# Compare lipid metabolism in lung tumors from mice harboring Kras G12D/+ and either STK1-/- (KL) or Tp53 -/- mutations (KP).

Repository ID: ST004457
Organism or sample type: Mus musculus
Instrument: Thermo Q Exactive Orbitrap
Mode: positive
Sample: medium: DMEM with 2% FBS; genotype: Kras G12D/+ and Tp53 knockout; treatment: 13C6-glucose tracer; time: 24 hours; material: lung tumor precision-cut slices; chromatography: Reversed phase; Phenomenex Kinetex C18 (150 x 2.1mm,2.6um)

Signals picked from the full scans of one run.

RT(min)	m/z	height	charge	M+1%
1.49	260.116	8.6e5	-	-
1.50	345.087	1.3e6	-	-
1.57	356.248	8.8e5	-	-
1.62	268.104	1.5e6	1	11
1.64	434.690	1.5e6	-	-
1.64	428.699	1.2e6	-	-
1.64	273.120	1.1e6	1	10
1.64	271.964	6.2e5	-	-
1.64	256.821	4.5e6	-	-
1.64	430.696	3.1e6	-	-
1.64	432.693	2.8e6	-	-
1.64	372.738	2.7e6	-	-
1.64	258.818	2.4e6	-	-
1.64	490.652	2.2e6	-	-
1.64	314.779	2.1e6	-	-
1.64	316.776	1.2e6	-	-
1.64	546.614	1.1e6	-	-
1.64	606.569	1.1e6	-	-
1.64	486.658	7.1e5	-	-
1.65	254.824	3.2e6	-	-
1.65	374.735	2.3e6	-	-
1.65	492.649	1.4e6	-	-
1.65	312.782	1.2e6	-	-
1.65	341.060	8.2e5	-	-
1.66	488.655	2.0e6	-	-
1.66	370.741	1.4e6	-	-
1.66	550.608	1.0e6	-	-
1.66	608.566	9.6e5	-	-
1.66	376.732	8.6e5	-	-
1.67	548.611	1.4e6	-	-
1.67	338.050	1.3e6	1	10
1.67	398.779	7.8e5	-	-
1.67	508.623	6.4e5	-	-
1.68	394.785	8.0e5	-	-
1.68	388.712	7.9e5	-	-
1.68	390.709	6.3e5	-	-
1.69	280.865	1.1e6	-	-
1.69	396.782	1.1e6	-	-
1.69	448.667	8.4e5	-	-
1.69	454.741	7.9e5	-	-
1.69	506.626	7.3e5	-	-
1.69	536.744	7.1e5	-	-
1.69	604.572	6.8e5	-	-
1.70	422.824	8.8e5	-	-
1.70	270.797	6.5e5	-	-
1.70	504.629	6.3e5	-	-
1.70	420.827	1.9e6	-	-
1.70	418.989	1.2e6	-	-
1.70	304.909	8.0e5	-	-
1.71	418.829	1.5e6	-	-
1.71	478.785	1.2e6	-	-
1.71	302.912	1.2e6	-	-
1.71	272.794	8.6e5	-	-
1.71	446.670	8.3e5	-	-
1.71	456.738	7.5e5	-	-
1.71	618.747	6.9e5	-	-
1.72	468.916	2.8e6	1	9
1.72	500.833	1.0e6	-	-
1.72	305.157	7.9e5	-	-
1.72	338.824	7.8e5	-	-
1.72	724.794	7.3e5	-	-
1.72	504.827	7.2e5	-	-
1.72	564.585	6.4e5	-	-
1.72	523.984	6.2e5	-	-
1.73	466.919	4.7e6	-	-
1.73	442.874	2.7e6	1	7
1.73	502.830	1.4e6	-	-
1.73	632.921	1.4e6	-	-
1.73	584.833	1.2e6	-	-
1.74	384.915	2.8e6	1	7
1.74	608.877	1.3e6	-	-
1.74	278.868	1.2e6	-	-
1.74	360.871	9.2e5	-	-
1.75	642.791	8.9e5	-	-
1.75	528.871	7.0e5	-	-
1.76	548.922	3.0e6	-	-
1.76	630.925	2.3e6	-	-
1.76	526.874	1.8e6	-	-
1.76	606.880	1.4e6	-	-
1.76	688.883	1.1e6	1	16
1.76	582.836	1.1e6	-	-
1.76	560.788	9.2e5	-	-
1.76	446.868	8.5e5	-	-
1.76	664.839	7.7e5	-	-
1.76	299.009	7.3e5	-	-
1.77	492.960	2.9e6	1	12
1.77	736.972	2.3e6	-	-
1.77	524.877	1.8e6	-	-
1.77	261.130	1.5e6	-	-
1.77	277.975	1.3e6	-	-
1.77	656.966	1.2e6	-	-
1.77	362.868	9.5e5	-	-
1.77	582.995	6.9e5	-	-
1.77	572.966	6.1e6	-	-
1.77	444.871	2.7e6	-	-
1.77	326.957	2.0e6	-	-
1.77	550.919	2.0e6	1	12
1.77	574.963	1.9e6	1	14
1.77	254.983	1.8e6	-	-
1.77	386.912	1.8e6	-	-
1.77	482.893	1.2e6	-	-
1.77	500.992	1.1e6	-	-
1.77	714.924	1.0e6	-	-
1.77	460.845	9.1e5	-	-
1.77	666.836	8.9e5	-	-
1.77	400.889	8.0e5	-	-
1.78	654.969	3.4e6	-	-
1.78	548.029	1.1e6	-	-
1.78	738.968	6.5e5	-	-
1.79	679.013	4.1e6	1	19
1.79	458.848	7.5e5	-	-
1.79	436.801	6.6e5	-	-
1.79	646.899	6.6e5	-	-
1.80	302.019	5.8e6	-	-
1.80	424.934	1.7e6	-	-
1.80	712.928	1.6e6	-	-
1.80	491.966	1.1e6	-	-
1.81	564.896	8.0e5	-	-
1.81	508.934	7.3e5	-	-
1.81	630.032	7.0e5	-	-
1.81	328.954	6.8e5	-	-
1.82	260.928	5.8e6	1	5
1.82	506.937	1.9e6	-	-
1.82	573.969	8.8e5	-	-
1.82	670.943	7.8e5	-	-
1.83	516.011	3.0e6	1	23
1.83	466.025	1.2e6	-	-
1.83	301.035	9.2e5	-	-
1.83	435.009	7.2e5	-	-
1.83	426.931	7.1e5	-	-
1.84	298.064	2.3e6	-	-
1.84	395.116	2.0e6	1	9
1.84	317.993	9.8e5	-	-
1.84	284.009	8.5e5	-	-
1.84	484.890	8.0e5	-	-
1.84	276.902	7.8e5	-	-
1.84	543.215	7.2e5	-	-
1.84	378.230	6.3e5	-	-
1.84	297.069	2.7e6	-	-
1.84	326.056	2.0e6	-	-
1.84	340.072	1.8e6	-	-
1.84	433.168	7.2e5	-	-
1.85	598.014	1.7e6	-	-
1.85	277.105	6.2e5	-	-
1.86	378.069	1.5e6	-	-
1.86	612.985	1.5e6	1	16
1.86	398.126	1.1e6	-	-
1.86	342.931	6.8e5	-	-
1.87	448.978	5.1e6	1	11
1.87	530.982	3.1e6	-	-
1.87	301.074	1.3e6	-	-
1.87	588.940	1.2e6	-	-
1.87	394.131	9.0e5	-	-
1.87	282.099	8.6e5	-	-
1.88	305.084	1.3e6	-	-
1.88	352.005	1.1e6	-	-
1.88	694.988	6.9e5	-	-
1.88	377.106	6.9e5	-	-
1.90	540.205	2.5e6	-	-
1.90	285.975	8.6e5	-	-
1.90	448.143	6.6e5	-	-
1.91	365.105	4.9e6	-	-
1.91	366.975	3.4e6	-	-
1.91	537.195	2.2e6	-	-
1.91	444.098	1.1e6	-	-
1.91	271.002	9.2e5	-	-
1.91	419.153	9.1e5	-	-
1.91	300.946	8.6e5	-	-
1.91	286.970	9.6e5	-	-
1.91	526.101	9.1e5	1	17
1.92	302.074	2.0e6	-	-
1.93	381.079	9.2e5	-	-
1.93	447.108	6.7e5	-	-
1.98	311.089	9.8e5	-	-
1.98	284.993	8.3e5	-	-
2.02	531.002	1.1e6	-	-
2.03	613.005	6.9e5	1	29
2.04	292.960	1.3e6	-	-
2.05	295.115	8.5e5	-	-
2.05	538.969	6.6e5	-	-
2.05	448.999	7.1e5	-	-
2.06	456.966	7.8e5	-	-
2.09	390.994	7.8e5	-	-
2.09	299.088	7.6e5	-	-
2.16	357.131	7.0e5	-	-
2.54	344.985	1.1e6	-	-
2.77	262.982	8.0e5	-	-
3.79	334.186	8.2e5	-	-
4.03	266.173	7.1e5	-	-
4.29	336.202	1.0e6	-	-
4.33	287.244	9.9e5	1	18
4.36	353.232	1.1e6	1	20
4.37	375.214	3.6e6	1	22
4.37	317.211	2.2e6	1	22
4.37	335.222	2.1e6	1	21
4.37	299.201	1.0e6	1	20
4.37	370.259	7.7e5	1	21
4.38	318.191	1.2e6	1	15
4.62	399.199	6.4e5	-	-
4.66	317.211	6.5e5	1	20
4.75	378.213	2.5e6	1	18
4.79	317.173	8.6e5	1	20
4.81	282.204	2.5e6	1	15
4.82	362.218	2.0e6	1	18
4.89	452.249	2.0e6	1	20
4.92	341.157	6.9e5	1	15
4.95	336.202	6.3e5	1	17
4.97	516.209	2.5e6	1	25
4.97	279.193	6.5e5	1	15
4.98	343.188	7.0e5	1	14
5.00	449.149	9.7e5	1	17
5.00	466.176	7.6e5	1	18
5.05	387.180	1.2e6	1	27
5.06	383.168	1.4e6	1	18
5.21	263.201	3.2e6	1	19
5.21	329.005	1.9e6	1	9
5.21	303.193	1.7e6	1	16
5.22	313.237	1.4e6	1	20
5.24	327.008	1.9e6	1	11
5.30	644.458	6.4e5	1	32
5.39	271.227	8.6e5	1	18
5.40	285.243	8.3e5	-	-
5.46	433.332	7.9e5	1	28
5.47	702.501	7.0e5	1	37
5.58	344.280	9.7e5	1	20
5.58	734.526	8.5e5	1	36
5.60	319.224	6.6e5	1	17
5.60	294.240	6.4e5	1	15
5.60	690.500	1.1e6	1	36
5.61	387.193	2.0e6	1	22
5.61	402.344	1.8e6	1	19
5.61	381.251	1.5e6	1	22
5.63	646.473	1.4e6	1	32
5.65	279.232	2.7e6	1	18
5.65	685.583	2.1e6	1	37
5.65	599.263	6.5e5	-	-
5.66	297.242	1.4e6	1	18
5.67	311.126	2.1e6	1	13
5.67	332.279	1.7e6	1	19
5.67	602.447	1.7e6	1	28
5.67	289.180	9.6e5	1	20
5.67	357.311	6.2e5	1	22
5.68	337.235	6.3e5	-	-
5.69	270.315	2.6e6	1	19
5.70	271.274	2.7e6	1	16
5.70	558.421	2.0e6	1	27
5.73	253.216	4.3e6	1	18
5.73	288.253	2.8e6	1	17
5.74	293.209	6.0e6	1	17
5.74	309.183	6.8e5	1	20
5.74	294.207	6.7e5	1	18
5.74	371.327	6.5e5	1	22
5.74	514.395	2.0e6	1	25
5.74	388.306	9.0e5	1	25
5.79	470.369	1.9e6	1	25
5.80	303.232	4.3e6	1	21
5.80	343.226	1.7e6	1	29
5.81	327.078	1.2e6	1	20
5.84	426.342	1.7e6	1	20
5.85	355.152	2.2e6	1	14
5.85	328.215	2.1e6	1	15
5.86	323.267	1.9e6	1	18
5.88	748.541	1.3e6	1	20
5.88	528.411	7.4e5	1	29
5.89	291.195	3.4e6	1	20
5.89	382.316	1.3e6	1	15
5.89	644.494	1.1e6	1	32
5.89	331.188	8.9e5	1	17
5.89	370.295	8.5e5	1	21
5.89	724.451	6.6e5	1	36
5.91	304.300	5.6e6	1	22
5.91	600.468	2.1e6	1	33
5.91	355.284	1.3e6	1	27
5.91	680.425	1.1e6	1	31
5.92	556.442	4.2e6	1	29
5.92	297.240	2.7e6	1	12
5.92	704.515	2.4e6	1	39
5.92	372.241	2.3e6	1	15
5.92	399.179	1.7e6	1	17
5.92	636.399	1.5e6	1	28
5.92	484.384	9.4e5	1	24
5.92	279.195	7.3e5	1	18
5.93	512.416	6.5e6	1	27
5.93	292.285	4.9e6	1	19
5.93	377.197	4.0e6	1	19
5.94	592.372	2.1e6	1	26
5.94	517.371	7.2e5	1	26
5.94	548.346	3.4e6	1	23
5.94	473.345	1.6e6	1	19
5.95	363.310	7.0e6	1	22
5.95	421.223	6.8e6	1	19
5.95	660.489	3.3e6	1	34
5.95	429.319	2.8e6	1	21
5.95	399.241	1.6e6	1	20
5.95	385.292	1.4e6	1	22
5.95	407.337	1.4e6	1	25
5.95	341.266	1.4e6	1	22
5.95	321.263	1.1e6	1	21
5.95	480.271	1.0e6	1	25
5.95	443.267	8.3e5	1	27
5.95	338.290	6.6e5	1	13
5.96	465.249	4.2e6	1	19
5.96	443.205	1.8e6	1	20
5.96	542.309	1.1e6	1	29
5.96	440.358	9.5e5	1	22
5.96	524.298	9.3e5	1	22
5.96	487.231	6.9e5	1	24
5.99	343.154	7.7e5	1	22
6.00	616.463	3.5e6	1	30
6.00	299.258	1.2e6	1	23
6.00	341.305	9.1e5	-	-
6.01	437.374	1.4e6	1	31
6.02	274.274	1.8e6	1	18
6.02	277.237	1.7e6	1	16
6.02	269.248	1.2e6	1	19
6.02	396.332	7.7e5	1	18
6.03	357.147	1.2e6	1	18
6.04	572.437	3.7e6	1	32
6.04	288.253	2.0e6	1	15
6.04	335.165	1.4e6	1	17
6.09	528.411	3.8e6	1	31
6.09	297.243	6.3e5	-	-
6.11	396.311	6.8e5	1	22
6.14	546.309	2.6e6	1	25
6.14	564.319	1.1e6	1	23
6.14	586.301	9.1e5	1	27
6.15	484.385	3.9e6	1	27
6.15	291.253	7.7e5	1	17
6.15	321.240	7.5e5	1	18
6.16	489.298	3.5e6	1	23
6.16	511.281	7.0e5	1	24
6.19	355.224	1.6e6	1	18
6.20	417.336	1.1e6	1	29
6.21	440.358	3.7e6	1	22
6.21	289.154	2.2e6	1	12
6.21	421.232	1.1e6	1	20
6.22	533.337	1.1e6	1	22
6.23	361.222	5.1e6	1	20
6.23	383.204	1.3e6	1	21
6.23	259.154	1.1e6	1	14
6.23	335.125	1.0e6	1	21
6.24	313.143	2.3e6	1	19
6.24	579.293	8.6e5	-	-
6.24	337.274	7.8e5	1	22
6.25	603.293	2.2e6	1	30
6.25	458.292	2.1e6	1	22
6.25	476.303	1.9e6	1	19
6.25	498.285	1.3e6	1	20
6.25	621.303	1.3e6	1	27
6.25	304.289	1.0e6	1	17
6.25	440.282	9.5e5	1	22
6.25	643.285	8.8e5	1	33
6.26	361.273	1.9e6	1	24
6.26	530.288	1.2e6	-	-
6.26	552.270	1.0e6	1	27
6.26	627.293	7.7e5	1	33
6.27	592.324	1.0e6	1	26
6.27	379.305	6.6e5	1	20
6.28	396.332	2.8e6	1	18
6.28	546.283	2.2e6	1	27
6.28	570.283	1.4e6	1	30
6.28	718.531	1.1e6	1	40
6.28	492.308	1.1e6	1	24
6.28	339.158	9.1e5	1	16
6.28	522.283	8.5e5	1	26
6.29	279.159	6.8e6	1	17
6.29	330.264	8.0e5	1	16
6.29	568.324	6.9e5	-	-
6.29	298.347	6.2e6	1	20
6.29	301.141	3.6e6	1	16
6.29	471.318	2.1e6	1	27
6.30	300.290	4.7e6	1	17
6.30	273.185	3.7e6	1	21
6.31	339.289	1.2e6	1	24
6.32	596.356	3.9e6	1	30
6.32	674.505	1.8e6	1	34
6.33	349.181	1.2e6	1	20
6.34	638.403	1.3e6	1	38
6.35	335.279	1.6e6	1	19
6.35	352.306	1.3e6	1	18
6.36	741.646	7.7e5	1	50
6.37	610.371	5.4e6	1	33
6.37	630.479	2.9e6	1	32
6.37	430.375	1.8e6	1	19
6.37	613.381	1.1e6	1	31
6.37	632.353	6.6e5	1	32
6.38	530.288	2.8e6	1	28
6.38	512.277	1.8e6	1	26
6.39	552.270	1.5e6	1	27
6.39	554.288	7.4e5	-	-
6.41	409.283	7.3e5	-	-
6.42	586.453	3.6e6	1	31
6.42	291.253	2.5e6	1	17
6.42	308.279	7.3e5	-	-
6.43	355.284	7.1e5	-	-
6.45	416.337	4.0e6	1	23
6.45	299.306	1.2e6	1	19
6.45	624.387	7.2e5	-	-
6.46	471.318	6.1e6	1	29
6.46	490.291	3.6e6	1	22
